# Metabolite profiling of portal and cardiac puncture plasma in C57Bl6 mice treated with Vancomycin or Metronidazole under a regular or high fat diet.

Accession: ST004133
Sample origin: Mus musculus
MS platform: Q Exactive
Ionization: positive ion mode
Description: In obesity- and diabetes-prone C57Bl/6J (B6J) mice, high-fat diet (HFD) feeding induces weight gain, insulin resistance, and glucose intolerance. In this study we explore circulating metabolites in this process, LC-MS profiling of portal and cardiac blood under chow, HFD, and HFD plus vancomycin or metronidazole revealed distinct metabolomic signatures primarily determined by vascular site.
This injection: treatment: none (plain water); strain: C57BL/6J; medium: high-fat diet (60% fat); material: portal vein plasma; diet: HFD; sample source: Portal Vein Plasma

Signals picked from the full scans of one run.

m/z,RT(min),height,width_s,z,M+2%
422.324,6.78,1.8e5,1,-,-
730.532,6.78,2.0e6,3,1,-
398.324,6.78,1.2e6,3,1,-
748.577,6.78,7.9e5,3,1,14
718.568,6.78,5.9e5,3,-,-
776.607,6.78,2.5e5,4,-,-
775.632,6.78,2.0e5,3,-,-
81.393,6.79,2.4e5,3,-,-
81.616,6.79,1.2e6,3,-,-
81.615,6.79,7.6e5,3,-,-
748.609,6.79,4.3e5,4,1,-
228.073,6.79,2.0e5,5,-,-
206.091,6.80,4.2e5,3,-,-
719.572,6.80,3.2e5,3,-,-
88.075,6.80,2.8e5,2,-,-
798.556,6.80,2.1e5,2,-,-
768.543,6.80,2.0e5,3,-,-
158.092,6.80,2.7e6,3,1,-
81.728,6.80,5.0e5,3,-,-
564.355,6.80,4.5e5,4,1,-
81.727,6.80,3.0e5,3,-,-
232.081,6.80,2.8e5,2,-,-
704.516,6.80,1.9e5,3,-,-
720.548,6.80,6.7e5,3,1,13
234.097,6.80,4.5e5,3,-,-
369.283,6.80,2.0e5,3,-,-
720.584,6.81,2.0e6,4,1,12
648.375,6.81,9.0e5,4,1,13
706.532,6.81,2.1e6,3,1,11
193.096,6.82,1.7e6,4,1,-
128.130,6.82,8.3e5,1,-,-
176.070,6.82,6.6e5,4,-,-
396.308,6.82,4.0e5,3,1,-
301.283,6.82,3.6e5,3,-,-
166.077,6.82,3.4e5,3,-,-
191.080,6.82,1.7e6,4,1,-
144.981,6.82,6.7e5,8,-,-
371.324,6.82,2.8e5,4,-,-
252.180,6.82,1.9e5,3,-,-
272.206,6.83,5.5e5,3,-,-
347.140,6.83,5.1e5,3,-,-
118.064,6.83,2.5e5,6,-,-
369.122,6.83,1.8e5,3,1,-
173.129,6.83,2.2e6,1,-,-
102.127,6.83,9.2e5,4,-,-
213.062,6.83,7.9e5,4,1,-
146.979,6.83,3.7e5,10,-,-
393.306,6.83,2.2e5,2,-,-
86.096,6.84,2.5e5,1,-,-
149.059,6.84,6.4e5,3,1,-
131.048,6.84,4.6e5,3,1,-
221.091,6.84,2.7e5,4,-,-
141.000,6.84,2.5e5,7,-,-
192.104,6.84,1.9e5,3,-,-
171.185,6.84,5.0e5,35,-,-
167.083,6.84,3.3e5,4,-,-
172.123,6.84,2.1e5,3,-,-
103.054,6.84,1.8e5,4,-,-
188.067,6.85,2.6e5,2,-,-
187.021,6.85,1.9e5,23,-,-
210.049,6.85,2.1e6,3,1,-
127.124,6.85,1.1e6,2,1,-
776.573,6.85,3.9e5,4,1,22
774.556,6.85,3.0e5,5,1,-
190.085,6.85,2.7e5,4,-,-
157.109,6.85,2.2e5,3,-,-
175.133,6.85,2.0e5,3,-,-
218.099,6.86,1.0e6,4,1,-
352.068,6.86,5.1e5,4,1,-
129.134,6.86,3.9e5,4,-,-
427.300,6.86,2.5e5,12,-,-
114.066,6.86,1.9e5,9,-,-
372.308,6.87,1.1e6,3,1,2
102.127,6.87,1.0e6,2,-,-
370.292,6.87,9.2e5,3,1,-
101.070,6.87,7.4e5,5,-,-
130.158,6.87,6.1e5,5,1,-
195.122,6.87,5.5e5,33,-,-
88.112,6.88,3.1e5,4,-,-
151.096,6.88,3.1e5,34,-,-
171.148,6.88,9.0e5,3,-,-
139.122,6.88,2.2e5,11,-,-
101.070,6.89,8.6e5,1,-,-
83.060,6.89,3.2e5,9,-,-
145.169,6.89,2.5e5,11,-,-
128.081,6.89,7.3e5,1,-,-
130.097,6.91,4.7e5,4,1,-
128.081,6.91,1.3e6,1,1,7
286.222,6.91,5.4e5,3,1,-
146.164,6.91,2.4e5,6,1,-
173.200,6.92,2.5e5,10,-,-
124.086,6.92,4.1e5,8,-,-
123.091,6.92,2.8e5,9,-,-
72.080,6.93,6.4e5,1,-,-
368.277,6.93,2.2e5,3,1,-
158.153,6.93,7.0e5,3,1,-
155.010,6.93,6.8e5,3,-,-
347.297,6.94,6.1e5,3,1,-
276.124,6.94,3.5e5,4,-,-
74.060,6.94,3.0e5,4,-,-
193.139,6.94,2.9e5,2,-,-
229.201,6.94,1.8e5,3,-,-
72.080,6.95,2.6e6,2,-,-
100.075,6.95,2.7e5,9,-,-
194.128,6.96,5.6e5,5,-,-
261.129,6.96,1.8e5,5,-,-
165.054,6.96,2.4e6,3,1,-
173.152,6.96,4.5e5,3,-,-
154.122,6.97,4.3e5,3,-,-
136.075,6.97,1.4e6,3,-,-
608.382,6.97,3.5e5,4,-,-
159.964,6.97,1.9e5,3,-,-
72.080,6.98,2.8e6,2,1,-
226.044,6.98,1.1e6,4,1,-
274.096,6.98,3.0e5,6,-,-
123.043,6.98,2.9e5,3,-,-
150.127,6.98,1.9e6,4,1,-
613.335,6.98,2.2e5,2,-,-
234.156,6.99,1.4e6,5,1,-
693.403,6.99,2.7e5,3,-,-
198.096,6.99,1.9e5,34,-,-
126.054,6.99,1.9e5,1,-,-
697.355,7.00,4.9e5,3,1,-
355.218,7.00,3.3e5,3,2,-
162.075,7.00,2.1e5,24,-,-
692.400,7.00,8.0e5,4,-,-
198.184,7.00,4.0e5,37,-,-
209.104,7.00,2.7e5,5,-,-
346.704,7.00,2.3e5,2,-,-
185.164,7.01,6.6e5,3,1,-
203.222,7.01,4.5e5,10,-,-
135.101,7.01,2.6e5,22,-,-
239.147,7.01,2.4e5,22,-,-
102.127,7.01,1.3e6,12,1,-
100.111,7.01,2.6e5,20,-,-
344.277,7.01,2.2e5,3,1,-
217.103,7.02,4.0e5,9,-,-
115.122,7.02,2.0e5,5,-,-
87.055,7.02,1.9e5,5,-,-
226.950,7.02,5.7e5,6,-,-
158.963,7.02,2.2e5,5,-,-
143.154,7.03,4.3e5,25,-,-
116.081,7.03,6.5e5,1,-,-
86.096,7.03,5.2e5,1,-,-
139.122,7.03,2.1e5,8,-,-
173.078,7.03,4.8e5,5,-,-
214.140,7.04,1.8e5,3,-,-
90.976,7.04,5.1e5,19,-,-
160.107,7.05,7.9e5,3,1,-
101.070,7.05,6.7e5,2,1,-
90.091,7.05,4.1e5,4,-,-
116.081,7.06,8.7e5,2,1,-
192.158,7.06,1.3e6,3,1,-
130.086,7.07,7.3e5,3,1,-
780.544,7.07,2.1e5,5,1,-
329.140,7.09,5.4e5,4,1,-
312.038,7.09,3.6e5,5,-,-
482.216,7.09,3.1e5,3,1,-
244.051,7.09,2.9e5,4,-,-
237.085,7.09,2.7e5,4,-,-
397.127,7.09,2.7e5,4,-,-
87.099,7.10,8.1e5,1,-,-
133.098,7.10,3.5e5,4,1,-
173.127,7.10,2.8e5,4,1,-
442.350,7.10,1.9e5,4,1,-
118.097,7.12,2.4e5,4,-,-
150.057,7.12,1.5e6,1,-,-
797.646,7.13,2.9e5,5,1,-
211.068,7.13,2.2e5,4,-,-
133.031,7.14,6.0e5,1,-,-
75.099,7.14,6.8e5,6,-,-
799.661,7.15,1.5e6,5,-,-
783.630,7.15,1.3e6,4,1,-
189.086,7.15,7.9e5,4,1,-
652.406,7.15,2.9e5,4,1,11
87.292,7.15,2.2e5,4,-,-
240.179,7.15,2.0e5,14,-,-
102.127,7.16,1.1e6,5,-,-
130.086,7.16,9.1e5,1,1,-
368.717,7.16,2.2e5,4,-,-
736.427,7.16,5.0e5,4,1,10
130.049,7.16,1.8e5,5,-,-
133.031,7.16,1.8e6,2,1,5
148.042,7.16,1.5e6,2,1,6
377.230,7.16,7.6e5,4,2,-
166.052,7.16,5.7e5,5,1,5
75.099,7.16,5.0e5,2,-,-
771.630,7.17,4.3e5,5,1,-
104.052,7.17,6.0e5,3,-,-
194.021,7.17,5.5e5,4,1,6
148.042,7.18,1.5e6,3,1,6
302.194,7.18,2.4e5,4,1,-
344.226,7.18,2.3e5,4,1,-
757.615,7.19,1.7e6,4,1,-
773.646,7.19,9.7e5,6,1,-
75.099,7.19,4.0e5,11,-,-
779.597,7.19,2.4e5,5,1,-
158.099,7.19,2.4e5,5,1,-
316.246,7.19,2.0e5,3,1,-
760.634,7.20,1.2e6,5,1,-
781.612,7.20,3.0e5,8,1,-
273.088,7.20,2.7e5,3,-,-
141.000,7.21,2.6e5,25,-,-
759.630,7.21,2.5e6,5,-,-
745.615,7.21,4.7e5,5,1,15
192.159,7.21,4.3e5,4,-,-
329.140,7.22,4.3e5,3,1,-
133.098,7.22,2.4e5,3,-,-
244.052,7.22,2.1e5,4,-,-
87.099,7.22,6.7e5,2,-,-
727.563,7.22,5.4e5,9,-,-
482.216,7.23,2.2e5,3,-,-
312.038,7.23,3.0e5,5,-,-
274.109,7.23,2.4e5,3,1,-
397.127,7.23,2.0e5,3,1,-
729.585,7.24,2.4e6,4,1,-
364.103,7.24,4.2e5,6,1,9
754.584,7.24,2.6e5,4,-,-
728.572,7.24,2.6e5,5,-,-
751.565,7.24,3.4e5,4,1,-
753.581,7.25,5.7e5,4,-,-
717.584,7.26,6.7e5,4,1,10
114.091,7.26,4.0e5,7,-,-
102.127,7.27,1.2e6,7,-,-
123.091,7.27,9.0e5,5,1,-
78.283,7.27,2.5e5,1,-,-
78.172,7.28,8.8e5,4,-,-
78.171,7.28,6.3e5,1,-,-
236.163,7.28,1.9e5,4,-,-
130.108,7.29,2.8e5,6,-,-
443.295,7.29,2.3e5,3,-,-
741.523,7.29,2.0e5,4,1,-
78.172,7.29,1.2e6,2,-,-
343.283,7.29,2.5e5,5,2,-
77.949,7.30,2.0e5,1,-,-
78.173,7.30,1.2e6,3,-,-
78.284,7.30,5.2e5,3,-,-
114.091,7.30,4.8e5,3,-,-
78.283,7.30,3.7e5,5,-,-
184.072,7.31,9.8e5,5,1,-
726.052,7.31,3.3e5,4,1,-
141.000,7.31,2.4e5,5,-,-
90.976,7.31,6.0e5,9,-,-
77.949,7.31,2.2e5,2,-,-
719.564,7.32,3.2e5,4,1,-
357.233,7.32,2.0e5,3,2,-
780.452,7.32,2.4e5,4,1,7
399.243,7.33,8.7e5,4,2,-
78.173,7.33,6.2e5,2,-,-
85.076,7.34,2.1e5,3,-,-
675.537,7.34,8.3e5,4,1,14
401.721,7.35,2.4e5,2,2,-
723.535,7.35,1.3e6,4,1,-
793.537,7.35,7.6e5,4,1,-
779.521,7.35,3.9e5,3,-,-
791.521,7.35,2.6e5,4,1,-
711.535,7.36,2.0e6,2,1,10
697.519,7.37,1.6e6,3,1,10
232.114,7.37,1.2e6,3,1,-
158.956,7.37,4.6e5,3,-,-
743.560,7.37,1.9e5,2,1,-
568.889,7.38,5.9e5,6,-,-
403.051,7.38,4.7e5,3,1,33
765.505,7.38,3.6e5,3,1,-
101.003,7.38,3.3e5,2,-,-
143.153,7.38,2.1e5,1,-,-
236.070,7.39,1.5e6,6,1,-
500.903,7.39,7.2e5,6,-,-
158.970,7.39,4.6e5,3,-,-
70.540,7.39,3.5e5,6,-,-
277.096,7.39,2.4e5,6,-,-
70.539,7.39,2.0e5,6,-,-
132.002,7.39,1.4e6,7,-,-
771.346,7.39,7.4e5,4,2,-
160.967,7.39,6.5e5,6,-,-
105.042,7.39,6.3e5,6,-,-
92.980,7.39,5.5e5,7,-,-
78.094,7.39,3.1e5,5,-,-
78.092,7.39,2.0e5,5,-,-
736.851,7.40,2.2e6,5,1,-
737.353,7.40,7.2e5,5,-,-
635.372,7.40,3.7e5,1,-,-
270.976,7.40,2.7e5,7,-,-
85.648,7.40,2.4e5,6,-,-
157.083,7.40,2.2e5,3,-,-
668.864,7.40,1.8e6,5,1,-
704.862,7.40,5.1e5,5,-,-
202.179,7.40,4.7e5,4,-,-
703.358,7.40,4.7e5,5,-,-
364.928,7.41,8.8e5,6,-,-
669.366,7.41,4.5e5,3,-,-
703.860,7.42,1.3e6,6,-,-
135.002,7.42,6.5e5,6,-,-
226.928,7.42,3.2e5,6,-,-
226.962,7.43,1.6e6,6,-,-
185.114,7.43,4.2e5,7,-,-
600.878,7.43,3.9e5,6,-,-
199.989,7.43,3.6e5,7,-,-
362.947,7.43,2.9e5,4,-,-
203.222,7.43,2.8e5,2,-,-
188.088,7.43,2.3e5,3,-,-
499.902,7.43,1.9e6,6,-,-
226.935,7.43,8.6e5,6,-,-
630.442,7.43,4.9e5,5,-,-
294.930,7.43,3.0e5,2,-,-
296.941,7.44,4.2e5,6,-,-
362.904,7.44,2.4e5,6,-,-
304.057,7.44,2.4e5,3,-,-
608.461,7.46,2.6e5,6,1,-
261.129,7.47,2.7e5,6,-,-
217.103,7.47,5.7e5,12,1,-
299.104,7.47,4.4e5,3,-,-
164.067,7.47,2.0e5,3,-,-
173.077,7.48,6.9e5,6,1,-
72.080,7.48,5.6e5,1,-,-
628.426,7.48,2.5e5,2,1,-
128.081,7.49,1.9e5,3,-,-
780.545,7.49,1.9e5,2,1,-
145.108,7.49,2.2e6,3,1,-
222.078,7.49,2.9e5,3,-,-
606.445,7.50,2.0e5,4,1,-
104.106,7.50,2.8e6,3,-,-
102.127,7.50,1.6e6,2,-,-
126.136,7.50,1.2e6,1,-,-
245.074,7.50,5.3e5,17,-,-
379.246,7.50,2.6e5,3,2,-
242.924,7.50,2.6e5,6,-,-
80.131,7.51,7.4e5,1,-,-
142.086,7.51,3.2e5,7,1,-
433.997,7.51,6.4e5,3,1,-
501.984,7.51,4.9e5,2,-,-
569.971,7.51,1.9e5,3,-,-
421.256,7.52,9.0e5,4,2,-
366.010,7.52,6.7e5,3,1,-
261.143,7.52,4.3e5,3,1,-
505.070,7.52,2.8e5,3,1,-
573.057,7.52,2.5e5,2,1,-
119.089,7.53,2.8e6,2,1,-
369.096,7.53,1.5e6,3,1,3
602.412,7.53,5.5e5,3,1,-
222.147,7.53,3.7e5,3,1,-
437.083,7.53,3.4e5,3,-,-
178.992,7.53,1.9e5,10,-,-
230.036,7.53,1.8e6,3,1,-
301.109,7.53,1.2e6,3,1,-
580.430,7.53,1.0e6,3,1,9
440.169,7.53,4.6e5,2,1,-
100.075,7.53,1.9e5,15,-,-
141.065,7.53,1.8e5,3,-,-
448.219,7.54,3.1e5,2,1,-
178.023,7.54,2.0e5,4,-,-
306.073,7.55,8.8e5,4,1,-
377.146,7.55,6.3e5,3,1,-
572.367,7.55,6.1e5,3,1,-
550.384,7.55,5.3e5,3,1,-
309.159,7.55,5.3e5,3,1,-
238.086,7.55,4.5e5,4,1,-
592.332,7.55,3.6e5,4,1,-
174.123,7.55,2.6e5,3,1,-
594.349,7.55,1.9e5,3,1,-
758.562,7.55,3.2e5,7,-,-
786.594,7.55,3.0e5,11,-,-
125.130,7.55,4.9e5,3,-,-
130.086,7.55,4.9e5,5,-,-
148.096,7.56,4.2e5,6,-,-
118.122,7.57,1.6e6,3,1,-
578.414,7.57,3.6e5,4,1,-
658.304,7.58,4.4e5,4,1,-
102.127,7.58,1.5e6,4,-,-
100.111,7.58,2.2e5,15,-,-
402.169,7.59,1.0e6,4,1,-
142.086,7.59,2.1e5,3,-,-
642.339,7.59,1.9e5,3,1,-
591.321,7.59,1.1e6,4,-,-
570.350,7.59,8.7e5,9,1,-
142.947,7.59,8.3e5,1,-,-
195.002,7.59,3.5e5,5,-,-
470.157,7.59,2.8e5,3,1,-
173.020,7.59,8.0e5,4,1,-
139.122,7.59,2.8e5,11,-,-
151.096,7.59,2.6e5,11,-,-
614.335,7.60,5.2e5,4,1,-
81.017,7.60,2.8e5,18,-,-
216.984,7.60,2.4e5,4,-,-
260.184,7.60,9.0e5,3,1,-
72.080,7.60,8.4e5,3,-,-
548.369,7.60,8.1e5,4,1,-
146.979,7.60,2.1e5,13,-,-
239.147,7.61,1.8e5,11,-,-
574.380,7.61,6.4e5,4,1,-
195.122,7.61,4.4e5,11,-,-
102.127,7.62,1.5e6,3,-,-
132.101,7.62,1.4e6,1,-,-
142.947,7.62,1.4e6,2,-,-
164.929,7.62,1.1e6,4,-,-
232.916,7.62,3.0e5,4,-,-
130.122,7.62,3.7e5,4,1,-
634.304,7.63,7.5e5,3,1,-
184.072,7.63,6.2e5,5,-,-
554.404,7.63,1.9e5,3,-,-
